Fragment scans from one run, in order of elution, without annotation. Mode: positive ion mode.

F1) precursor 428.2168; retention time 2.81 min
• 110.070	668
• 155.092	279
• 166.061	271
• 183.149	193
• 207.123	240
• 217.118	557
• 235.118	445
• 241.112	201
• 252.080	218
• 266.125	500
• 269.107	999
• 302.146	388
• 324.655	321
• 363.177	428
• 380.171	602
• 380.672	251
• 391.171	184
• 397.165	703

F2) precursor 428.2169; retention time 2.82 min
• 101.070	205
• 110.070	823
• 155.092	312
• 166.061	325
• 207.124	239
• 217.118	499
• 235.119	435
• 241.111	189
• 252.079	231
• 259.135	181
• 266.124	467
• 269.106	999
• 302.145	350
• 324.655	262
• 363.176	408
• 380.171	500
• 380.672	202
• 397.164	620

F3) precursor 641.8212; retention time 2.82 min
• 110.071	60
• 217.118	651
• 235.119	152
• 252.081	55
• 266.124	89
• 269.107	313
• 314.171	999
• 315.174	172
• 324.654	55
• 363.177	203
• 380.171	203
• 380.674	67
• 391.172	72
• 397.165	255
• 485.239	93
• 573.314	94
• 631.277	69
• 641.821	88

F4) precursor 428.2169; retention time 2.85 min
• 101.070	172
• 110.071	735
• 155.092	289
• 166.061	277
• 183.150	163
• 207.123	242
• 217.118	494
• 235.119	364
• 241.112	209
• 252.079	173
• 266.125	475
• 269.107	999
• 302.144	313
• 324.656	226
• 363.177	417
• 380.171	365
• 380.673	157
• 397.165	543

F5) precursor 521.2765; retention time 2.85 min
• 102.054	119
• 129.101	388
• 181.097	66
• 197.128	110
• 199.107	66
• 201.123	429
• 202.127	65
• 217.118	76
• 229.118	282
• 231.097	102
• 241.082	101
• 242.186	89
• 245.113	999
• 246.116	127
• 259.093	251
• 358.160	89
• 394.158	95
• 443.212	157

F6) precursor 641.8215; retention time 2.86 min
• 110.070	77
• 195.113	70
• 217.118	766
• 218.121	86
• 235.118	226
• 266.124	107
• 269.106	345
• 314.171	999
• 315.173	166
• 363.176	171
• 380.171	198
• 380.672	89
• 397.165	279
• 398.168	64
• 485.240	104
• 573.315	96
• 631.276	72
• 641.823	79

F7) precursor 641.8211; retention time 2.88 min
• 166.060	83
• 183.148	85
• 195.114	78
• 215.139	208
• 217.118	771
• 218.119	81
• 235.121	142
• 269.105	311
• 314.171	999
• 315.173	180
• 363.179	208
• 380.172	204
• 385.247	114
• 397.165	234
• 485.241	86
• 573.317	74
• 631.277	90
• 641.824	112

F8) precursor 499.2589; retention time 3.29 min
• 110.070	190
• 155.092	110
• 181.098	133
• 191.081	220
• 199.109	91
• 209.092	121
• 217.118	946
• 218.122	112
• 266.124	197
• 314.171	435
• 318.156	146
• 346.150	646
• 347.152	127
• 363.177	500
• 364.179	115
• 446.213	294
• 474.209	999
• 475.209	249

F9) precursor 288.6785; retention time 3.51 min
• 83.060	24
• 93.044	40
• 95.059	57
• 110.070	999
• 111.073	59
• 116.070	175
• 138.067	41
• 155.093	20
• 178.133	611
• 179.137	89
• 181.108	36
• 206.127	67
• 223.155	530
• 224.158	76
• 234.121	21
• 251.150	177
• 252.151	27

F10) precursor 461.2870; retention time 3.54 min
• 110.071	353
• 120.081	130
• 129.103	84
• 157.097	311
• 178.133	130
• 183.148	270
• 205.099	221
• 211.145	169
• 217.133	152
• 223.155	312
• 226.116	64
• 229.155	999
• 230.158	139
• 245.127	136
• 251.149	182
• 263.141	68
• 266.122	64
• 360.194	66

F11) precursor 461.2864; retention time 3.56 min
• 86.096	43
• 101.070	33
• 104.051	26
• 110.070	136
• 157.097	276
• 178.132	67
• 183.148	187
• 197.126	27
• 205.099	177
• 211.143	71
• 217.136	27
• 223.155	231
• 229.155	999
• 230.158	127
• 245.130	58
• 251.151	104
• 263.147	27
• 316.190	29

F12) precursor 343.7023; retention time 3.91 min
• 112.086	386
• 120.079	92
• 127.086	221
• 140.080	91
• 154.098	109
• 155.081	350
• 157.108	158
• 169.108	801
• 170.109	77
• 186.135	448
• 187.138	76
• 197.103	565
• 214.129	999
• 215.130	94
• 217.133	189
• 229.153	262
• 274.158	84
• 311.181	192

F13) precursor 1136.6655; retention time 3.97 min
• 226.120	40
• 230.113	37
• 339.203	40
• 468.245	93
• 566.371	21
• 581.329	94
• 582.332	25
• 680.398	125
• 681.401	55
• 695.411	30
• 808.496	66
• 809.493	37
• 879.572	25
• 907.566	264
• 908.568	129
• 909.511	45
• 909.566	40
• 1136.677	999

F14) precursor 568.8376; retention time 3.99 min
• 115.086	42
• 129.102	67
• 133.060	67
• 197.128	32
• 198.123	88
• 213.087	202
• 226.118	443
• 227.121	57
• 230.113	999
• 231.116	116
• 243.136	59
• 339.203	226
• 340.205	46
• 371.190	33
• 440.250	49
• 468.246	325
• 469.247	77
• 553.336	37

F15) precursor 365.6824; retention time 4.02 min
• 110.070	34
• 120.079	163
• 122.060	94
• 129.101	127
• 130.085	166
• 147.113	360
• 167.082	999
• 168.085	51
• 195.079	37
• 209.126	44
• 215.082	48
• 217.134	419
• 218.137	49
• 226.157	99
• 227.153	34
• 244.165	863
• 245.127	146
• 245.169	112

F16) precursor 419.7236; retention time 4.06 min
• 120.079	115
• 127.085	190
• 133.060	105
• 155.080	999
• 156.083	96
• 183.148	672
• 184.151	80
• 213.086	327
• 217.133	685
• 218.135	94
• 230.113	810
• 231.117	82
• 240.169	203
• 245.127	396
• 252.133	320
• 337.223	437
• 365.219	143
• 399.201	219

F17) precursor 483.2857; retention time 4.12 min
• 126.054	45
• 169.135	54
• 183.150	266
• 184.154	42
• 195.115	87
• 211.145	263
• 212.105	42
• 212.145	45
• 215.139	999
• 216.143	107
• 230.113	60
• 294.182	91
• 308.199	210
• 312.193	85
• 365.221	58
• 391.233	135
• 409.248	135
• 426.273	78

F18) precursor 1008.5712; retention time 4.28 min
• 226.120	76
• 230.115	85
• 325.188	55
• 329.183	52
• 339.205	92
• 438.273	78
• 468.247	152
• 567.315	279
• 568.323	73
• 581.331	124
• 652.407	87
• 680.401	560
• 681.400	213
• 751.468	73
• 779.469	999
• 780.472	422
• 781.473	97
• 1008.579	951

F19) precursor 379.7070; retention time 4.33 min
• 102.053	64
• 118.085	104
• 120.079	170
• 141.102	104
• 143.117	190
• 169.097	158
• 169.133	103
• 171.112	163
• 183.113	182
• 197.128	81
• 199.107	349
• 217.133	999
• 218.136	117
• 227.102	331
• 229.117	204
• 245.127	429
• 268.164	157
• 344.181	144

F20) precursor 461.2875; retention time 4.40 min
• 110.070	550
• 120.080	286
• 136.074	166
• 178.133	301
• 183.148	518
• 197.126	208
• 211.145	431
• 217.133	320
• 223.155	467
• 227.097	203
• 229.121	188
• 229.154	999
• 235.082	501
• 245.112	295
• 251.149	356
• 344.146	284
• 372.143	481
• 373.138	222

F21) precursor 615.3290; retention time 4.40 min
• 102.054	229
• 136.074	613
• 155.081	215
• 183.149	396
• 197.128	537
• 217.134	643
• 235.145	544
• 241.081	249
• 243.134	424
• 244.130	205
• 245.129	349
• 259.092	219
• 262.140	343
• 337.223	590
• 354.166	279
• 359.192	999
• 360.195	255
• 365.218	445

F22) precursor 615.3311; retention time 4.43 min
• 136.075	610
• 147.113	149
• 155.082	289
• 183.150	367
• 197.129	174
• 217.133	579
• 218.137	138
• 235.145	485
• 244.131	164
• 245.126	296
• 252.133	232
• 262.141	417
• 263.139	247
• 337.224	546
• 359.192	999
• 360.195	297
• 365.217	431
• 577.298	140

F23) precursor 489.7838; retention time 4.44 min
• 115.085	83
• 173.128	590
• 174.130	67
• 198.123	161
• 226.118	695
• 227.120	71
• 229.154	999
• 230.158	117
• 243.108	101
• 312.164	98
• 326.207	549
• 327.210	92
• 340.161	807
• 341.164	128
• 425.247	155
• 437.213	96
• 453.244	268
• 454.246	79

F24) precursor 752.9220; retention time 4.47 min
• 215.139	999
• 216.142	113
• 226.118	261
• 316.186	115
• 340.161	439
• 409.243	80
• 425.250	137
• 453.245	340
• 454.248	85
• 522.266	76
• 537.303	108
• 540.277	75
• 620.338	79
• 635.348	133
• 636.339	88
• 638.350	228
• 653.359	260
• 654.363	93

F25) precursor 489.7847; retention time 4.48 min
• 115.086	95
• 134.070	74
• 173.128	403
• 198.125	142
• 226.086	64
• 226.119	668
• 227.122	76
• 229.155	999
• 230.157	99
• 243.108	74
• 247.157	72
• 312.167	82
• 326.207	477
• 327.208	92
• 340.161	659
• 341.164	96
• 425.251	155
• 453.245	206

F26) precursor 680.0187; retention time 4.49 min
• 120.081	397
• 205.118	495
• 212.139	302
• 226.120	435
• 244.129	363
• 266.126	479
• 278.151	358
• 296.158	278
• 315.158	268
• 323.171	591
• 363.179	515
• 419.718	340
• 468.247	295
• 527.281	999
• 528.283	369
• 558.292	288
• 616.828	415
• 628.293	378

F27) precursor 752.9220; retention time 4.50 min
• 215.139	999
• 216.142	120
• 226.118	265
• 316.186	116
• 340.161	458
• 341.164	87
• 425.250	128
• 453.245	338
• 454.249	92
• 522.266	89
• 537.302	100
• 540.277	83
• 620.338	80
• 635.351	124
• 636.344	93
• 638.350	235
• 653.360	273
• 654.363	104

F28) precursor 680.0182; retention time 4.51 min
• 120.080	358
• 195.112	256
• 205.118	579
• 212.140	369
• 226.119	489
• 235.118	268
• 266.124	466
• 278.150	393
• 296.158	347
• 323.171	523
• 363.175	495
• 419.718	546
• 430.229	293
• 527.281	999
• 528.286	340
• 616.832	293
• 617.331	276
• 628.294	304

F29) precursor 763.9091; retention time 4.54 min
• 173.127	196
• 198.124	80
• 215.138	999
• 216.140	113
• 226.120	326
• 229.155	187
• 261.123	104
• 316.187	148
• 340.161	415
• 357.215	273
• 425.249	85
• 453.245	230
• 454.249	108
• 635.352	82
• 638.352	119
• 653.359	144
• 663.853	199
• 664.353	174

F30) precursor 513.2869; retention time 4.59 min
• 120.079	150
• 167.117	59
• 171.148	217
• 195.112	130
• 199.143	69
• 209.091	61
• 217.132	237
• 227.102	68
• 245.114	999
• 246.118	115
• 342.179	350
• 343.182	71
• 358.210	113
• 427.267	170
• 455.263	362
• 456.266	90
• 472.289	166
• 486.268	84

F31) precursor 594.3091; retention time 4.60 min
• 136.074	659
• 155.081	370
• 183.147	502
• 212.102	564
• 215.139	517
• 217.131	567
• 220.093	265
• 235.144	386
• 244.132	278
• 245.125	326
• 252.131	298
• 263.139	283
• 300.118	432
• 317.147	942
• 318.128	374
• 337.223	999
• 338.228	254
• 365.214	568

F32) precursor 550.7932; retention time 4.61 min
• 133.060	65
• 136.074	271
• 155.081	239
• 183.149	231
• 213.086	217
• 217.133	208
• 230.113	999
• 231.115	120
• 235.144	217
• 240.171	92
• 245.128	143
• 252.134	159
• 263.139	101
• 337.223	417
• 338.224	81
• 365.217	236
• 366.222	45
• 399.203	92

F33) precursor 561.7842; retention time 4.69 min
• 136.075	523
• 137.078	55
• 155.080	175
• 183.149	189
• 213.087	147
• 217.134	381
• 230.114	999
• 231.115	95
• 235.145	359
• 240.172	73
• 245.129	169
• 252.137	114
• 263.138	102
• 337.225	353
• 338.228	79
• 365.217	208
• 399.200	67
• 527.297	64

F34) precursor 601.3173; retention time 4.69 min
• 136.075	571
• 155.081	509
• 183.150	736
• 212.103	314
• 213.087	245
• 217.081	271
• 217.133	657
• 230.113	478
• 234.108	317
• 235.144	403
• 240.172	255
• 245.128	390
• 252.135	310
• 314.136	343
• 331.162	674
• 332.147	419
• 337.223	999
• 365.218	749

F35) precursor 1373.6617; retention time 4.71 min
• 212.103	134
• 229.155	329
• 440.250	708
• 441.253	159
• 534.219	121
• 553.334	118
• 647.301	75
• 821.333	152
• 822.339	56
• 906.421	85
• 916.406	157
• 917.405	80
• 934.414	738
• 935.417	343
• 936.421	100
• 1145.509	104
• 1146.513	57
• 1373.656	999

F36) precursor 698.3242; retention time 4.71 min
• 167.083	59
• 183.149	60
• 185.092	66
• 189.089	106
• 212.104	132
• 217.083	270
• 218.085	57
• 229.156	999
• 230.159	156
• 288.121	83
• 309.147	53
• 440.253	128
• 441.255	45
• 462.235	46
• 516.215	40
• 534.226	127
• 535.228	49
• 554.771	44

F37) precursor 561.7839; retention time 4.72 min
• 136.076	696
• 137.079	93
• 155.081	260
• 183.149	249
• 213.085	195
• 217.133	449
• 230.113	999
• 231.118	105
• 235.144	391
• 240.172	111
• 245.127	227
• 252.134	126
• 263.139	164
• 337.224	464
• 338.227	122
• 360.191	67
• 365.217	233
• 399.201	107

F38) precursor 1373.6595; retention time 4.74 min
• 212.103	182
• 229.155	325
• 440.249	873
• 441.255	218
• 534.217	153
• 553.333	135
• 647.300	93
• 821.338	126
• 822.342	86
• 906.426	82
• 916.404	171
• 917.409	78
• 934.419	764
• 935.420	333
• 936.426	125
• 1086.549	69
• 1145.524	83
• 1373.669	999

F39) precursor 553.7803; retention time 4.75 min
• 136.076	260
• 155.081	255
• 183.149	570
• 211.144	527
• 213.087	174
• 217.134	203
• 229.155	999
• 230.114	878
• 230.158	154
• 231.116	119
• 235.145	177
• 245.128	129
• 252.135	156
• 263.140	100
• 324.227	108
• 337.224	354
• 338.227	146
• 365.218	220

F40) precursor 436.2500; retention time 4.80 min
• 110.070	345
• 120.079	409
• 134.071	246
• 141.100	322
• 169.097	615
• 185.163	725
• 197.127	239
• 199.108	540
• 211.145	330
• 213.160	562
• 217.133	999
• 223.150	376
• 227.100	575
• 229.120	664
• 229.152	384
• 245.129	373
• 322.185	299
• 344.184	345

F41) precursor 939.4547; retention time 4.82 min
• 186.124	999
• 201.128	333
• 214.118	565
• 217.082	286
• 229.154	381
• 230.113	275
• 233.149	426
• 284.122	581
• 344.181	366
• 369.214	233
• 397.210	449
• 428.218	249
• 496.276	375
• 527.279	221
• 588.298	251
• 625.318	588
• 709.384	273
• 937.502	320

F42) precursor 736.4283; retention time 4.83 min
• 116.069	55
• 183.148	57
• 200.137	92
• 213.123	999
• 214.126	109
• 215.136	49
• 217.133	101
• 226.119	41
• 228.134	42
• 229.154	123
• 230.112	40
• 244.129	38
• 245.127	96
• 263.136	39
• 296.194	38
• 326.203	43
• 360.193	54
• 638.349	45

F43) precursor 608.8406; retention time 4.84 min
• 110.071	282
• 116.071	291
• 136.075	287
• 169.133	242
• 183.150	504
• 211.147	231
• 215.142	174
• 217.134	994
• 226.156	331
• 227.101	176
• 229.155	999
• 230.114	296
• 233.096	315
• 244.132	223
• 245.126	429
• 364.166	242
• 408.191	208
• 477.252	267

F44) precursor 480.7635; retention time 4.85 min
• 127.087	269
• 136.075	999
• 155.081	706
• 169.133	276
• 183.149	574
• 185.164	284
• 197.127	251
• 198.124	253
• 211.146	338
• 217.134	781
• 226.118	707
• 235.143	339
• 244.131	256
• 245.129	749
• 252.133	326
• 325.188	426
• 399.202	578
• 454.259	272

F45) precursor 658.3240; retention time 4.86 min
• 116.071	870
• 120.082	282
• 197.129	269
• 201.122	288
• 211.143	356
• 212.101	274
• 215.138	476
• 217.132	603
• 226.154	774
• 227.101	999
• 229.155	948
• 230.112	291
• 244.130	330
• 245.125	589
• 272.161	362
• 283.105	340
• 284.131	336
• 326.166	428

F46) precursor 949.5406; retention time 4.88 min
• 197.129	29
• 213.122	999
• 214.126	126
• 226.115	38
• 230.113	31
• 244.129	43
• 296.195	32
• 312.191	45
• 340.159	58
• 440.249	54
• 453.246	88
• 527.279	58
• 635.348	66
• 636.333	33
• 638.359	50
• 653.358	139
• 654.369	35
• 933.530	48

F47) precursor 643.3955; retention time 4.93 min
• 147.076	254
• 169.133	94
• 183.148	118
• 185.164	67
• 197.128	94
• 211.144	72
• 217.132	151
• 226.118	376
• 227.103	87
• 229.155	355
• 230.159	75
• 244.128	999
• 245.128	198
• 310.208	95
• 325.187	256
• 422.238	64
• 438.271	165
• 634.388	103

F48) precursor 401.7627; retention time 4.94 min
• 110.070	405
• 166.062	385
• 178.134	187
• 183.148	197
• 211.142	100
• 223.155	492
• 224.157	109
• 229.155	268
• 230.156	56
• 233.141	69
• 234.123	262
• 251.149	999
• 252.153	78
• 261.133	134
• 279.145	118
• 364.233	344
• 365.238	57
• 376.195	219

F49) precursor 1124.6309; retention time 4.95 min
• 342.180	69
• 344.181	81
• 454.228	37
• 455.264	94
• 472.239	93
• 583.323	354
• 584.326	121
• 585.327	36
• 653.400	82
• 654.402	38
• 682.391	49
• 781.458	555
• 782.461	251
• 783.465	58
• 926.496	999
• 927.499	550
• 928.503	157
• 1124.633	783

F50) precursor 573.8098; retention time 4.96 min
• 120.080	232
• 171.149	772
• 199.107	484
• 199.144	306
• 217.133	371
• 227.103	656
• 229.117	272
• 245.128	476
• 342.180	524
• 344.181	684
• 358.213	193
• 426.217	332
• 427.269	255
• 455.264	588
• 456.268	195
• 472.292	310
• 474.743	999
• 475.245	436

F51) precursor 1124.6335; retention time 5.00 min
• 342.181	75
• 344.181	89
• 454.228	42
• 455.263	100
• 472.239	100
• 583.322	361
• 584.326	114
• 585.327	38
• 653.401	87
• 654.401	37
• 682.392	47
• 781.458	519
• 782.461	237
• 783.464	57
• 926.496	999
• 927.499	500
• 928.501	138
• 1124.634	892

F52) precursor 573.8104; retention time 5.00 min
• 120.079	322
• 171.148	999
• 199.107	624
• 199.143	367
• 217.132	431
• 227.103	728
• 229.117	301
• 245.128	571
• 342.180	719
• 344.180	690
• 426.216	349
• 427.269	289
• 455.264	659
• 456.266	241
• 472.291	414
• 474.742	996
• 475.243	510
• 555.326	254

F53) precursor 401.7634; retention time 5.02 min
• 110.071	319
• 166.061	326
• 178.132	98
• 183.147	159
• 211.141	139
• 221.106	119
• 223.155	353
• 229.155	364
• 233.139	153
• 234.123	333
• 249.099	166
• 251.151	999
• 252.157	102
• 261.136	147
• 279.144	108
• 362.179	97
• 364.236	451
• 376.202	207

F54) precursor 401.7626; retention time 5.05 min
• 110.072	279
• 166.060	347
• 178.132	151
• 183.150	103
• 211.147	114
• 221.105	134
• 223.156	333
• 229.155	305
• 233.140	218
• 234.125	352
• 249.097	159
• 251.150	999
• 252.154	154
• 261.134	207
• 279.149	183
• 362.182	162
• 364.237	465
• 376.197	226

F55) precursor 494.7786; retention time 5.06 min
• 110.068	198
• 120.078	229
• 127.084	205
• 136.075	956
• 155.082	471
• 171.149	269
• 183.148	509
• 199.147	317
• 217.133	616
• 229.155	999
• 230.160	261
• 233.130	207
• 235.145	265
• 245.129	480
• 252.137	187
• 337.224	344
• 383.231	213
• 399.204	229

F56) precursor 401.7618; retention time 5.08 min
• 110.071	356
• 166.061	370
• 178.132	122
• 183.152	149
• 221.101	122
• 223.155	322
• 228.112	95
• 229.157	237
• 233.141	128
• 234.124	236
• 249.100	144
• 251.151	999
• 252.154	148
• 334.191	171
• 362.182	308
• 364.240	161
• 365.234	122
• 376.199	186

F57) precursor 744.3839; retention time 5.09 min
• 155.083	273
• 183.149	788
• 199.110	294
• 211.144	580
• 212.101	526
• 215.137	570
• 217.083	435
• 217.133	565
• 226.154	372
• 227.101	646
• 229.156	962
• 230.116	284
• 244.129	369
• 245.127	483
• 342.240	307
• 344.184	999
• 546.271	332
• 640.386	298

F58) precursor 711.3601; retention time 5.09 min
• 212.144	195
• 215.139	409
• 217.135	286
• 226.116	276
• 229.156	591
• 230.114	305
• 244.130	219
• 245.114	659
• 309.159	251
• 323.169	337
• 331.162	350
• 337.229	198
• 391.233	240
• 428.216	999
• 429.219	376
• 526.274	197
• 673.347	325
• 698.383	200

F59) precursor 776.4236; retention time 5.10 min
• 169.134	72
• 197.128	111
• 230.114	198
• 245.114	999
• 246.117	125
• 296.196	132
• 331.162	122
• 342.180	93
• 355.160	70
• 395.265	82
• 455.266	110
• 583.323	317
• 584.325	103
• 608.340	69
• 626.351	94
• 707.407	113
• 725.416	188
• 726.419	83

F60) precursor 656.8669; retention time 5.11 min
• 120.081	134
• 183.149	186
• 185.162	190
• 197.128	119
• 211.147	178
• 213.087	222
• 213.162	298
• 217.136	169
• 227.104	154
• 229.157	257
• 230.113	999
• 231.118	144
• 244.131	277
• 245.123	213
• 252.128	130
• 312.234	140
• 337.233	182
• 365.218	183

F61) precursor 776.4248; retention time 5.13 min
• 169.133	61
• 197.128	121
• 230.113	226
• 245.113	999
• 246.116	114
• 296.197	159
• 331.162	136
• 342.181	117
• 355.159	62
• 395.265	82
• 455.265	135
• 472.291	65
• 583.323	330
• 584.325	119
• 626.352	89
• 707.409	106
• 725.417	170
• 726.422	67

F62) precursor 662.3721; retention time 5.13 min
• 197.128	76
• 199.107	78
• 209.091	51
• 245.112	999
• 246.115	115
• 296.195	70
• 298.174	159
• 342.179	116
• 355.162	54
• 369.247	57
• 397.244	207
• 398.245	51
• 455.265	115
• 472.289	59
• 496.312	194
• 583.323	181
• 584.325	76
• 593.364	54

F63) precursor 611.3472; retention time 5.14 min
• 120.080	72
• 169.133	117
• 195.113	64
• 197.128	281
• 217.134	65
• 245.113	999
• 246.117	146
• 296.196	302
• 342.180	178
• 355.161	68
• 395.263	119
• 427.271	70
• 455.264	185
• 472.292	72
• 492.319	97
• 555.326	70
• 583.321	196
• 584.327	71

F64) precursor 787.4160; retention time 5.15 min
• 119.082	105
• 169.132	84
• 197.128	202
• 211.144	148
• 229.156	249
• 230.114	534
• 231.118	105
• 244.130	97
• 245.113	999
• 246.115	192
• 296.198	156
• 331.163	188
• 332.164	87
• 583.323	240
• 584.326	120
• 707.412	140
• 725.420	183
• 726.426	120

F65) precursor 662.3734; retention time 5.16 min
• 169.133	84
• 185.164	78
• 197.128	129
• 199.108	122
• 229.156	161
• 245.114	999
• 246.119	89
• 296.193	61
• 298.175	192
• 342.181	172
• 397.247	187
• 398.255	70
• 427.268	83
• 455.268	124
• 496.315	185
• 555.332	63
• 583.328	198
• 584.327	63

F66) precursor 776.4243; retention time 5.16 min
• 197.130	98
• 211.145	79
• 215.141	81
• 229.155	81
• 230.114	151
• 245.113	999
• 246.117	145
• 296.196	136
• 331.165	139
• 428.217	85
• 455.269	100
• 472.288	81
• 583.324	320
• 584.332	134
• 626.353	82
• 707.409	130
• 725.422	132
• 726.421	75

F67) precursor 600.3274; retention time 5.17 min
• 120.080	429
• 136.076	525
• 155.082	605
• 183.149	443
• 212.103	398
• 217.132	897
• 227.103	475
• 229.155	468
• 232.129	304
• 235.145	303
• 245.117	999
• 263.143	649
• 329.182	693
• 337.221	583
• 344.185	456
• 365.222	610
• 512.287	312
• 583.321	348

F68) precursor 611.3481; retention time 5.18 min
• 120.079	108
• 136.076	120
• 169.133	188
• 183.149	148
• 197.128	440
• 201.123	121
• 211.143	110
• 217.134	114
• 229.153	120
• 245.114	999
• 246.117	101
• 296.198	295
• 342.180	210
• 358.211	89
• 395.265	144
• 427.270	115
• 455.266	165
• 583.322	230

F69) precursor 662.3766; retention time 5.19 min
• 169.134	200
• 183.150	117
• 185.165	195
• 197.129	149
• 199.110	105
• 213.163	103
• 229.156	561
• 230.115	146
• 244.131	247
• 245.114	999
• 246.119	123
• 298.179	148
• 342.179	153
• 363.185	101
• 397.241	200
• 476.260	121
• 496.310	214
• 583.325	271

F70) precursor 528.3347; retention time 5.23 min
• 110.070	245
• 136.075	229
• 169.133	114
• 178.132	110
• 183.152	228
• 195.109	139
• 197.164	106
• 211.146	223
• 217.135	168
• 223.153	170
• 226.119	119
• 229.156	999
• 230.153	153
• 245.126	237
• 251.151	182
• 263.144	133
• 476.299	215
• 504.293	281

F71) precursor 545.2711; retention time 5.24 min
• 110.071	320
• 116.070	793
• 127.086	616
• 155.081	410
• 183.150	360
• 211.109	999
• 211.142	288
• 212.109	291
• 229.155	517
• 233.129	500
• 245.125	262
• 325.152	521
• 342.178	270
• 348.204	324
• 392.224	247
• 453.208	433
• 454.187	319
• 538.234	324

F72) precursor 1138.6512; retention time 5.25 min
• 342.183	86
• 455.266	170
• 486.261	128
• 583.324	366
• 584.332	114
• 653.401	77
• 682.393	78
• 766.485	90
• 781.460	357
• 782.466	124
• 827.434	385
• 828.431	199
• 894.546	234
• 895.547	122
• 940.519	611
• 941.518	299
• 942.524	121
• 1138.653	999

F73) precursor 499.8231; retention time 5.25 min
• 110.071	94
• 120.081	80
• 127.087	78
• 136.075	318
• 155.081	351
• 183.150	110
• 185.164	367
• 211.144	105
• 213.159	150
• 217.133	496
• 229.155	999
• 230.158	76
• 233.127	127
• 245.129	235
• 261.124	132
• 286.175	205
• 383.228	275
• 399.201	128

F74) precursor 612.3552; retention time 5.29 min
• 120.080	213
• 171.149	767
• 199.107	497
• 199.143	999
• 200.146	148
• 217.133	259
• 227.103	640
• 229.117	287
• 245.127	366
• 342.181	495
• 344.181	718
• 358.212	197
• 427.269	215
• 455.264	457
• 472.291	187
• 555.329	164
• 583.322	689
• 584.323	195

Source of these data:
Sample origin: Staphylococcus aureus
Instrument: impact
Method: positive polarity, MS2
Time: 1.5 h
Strain: LAC
Medium: CA-MHB
Study: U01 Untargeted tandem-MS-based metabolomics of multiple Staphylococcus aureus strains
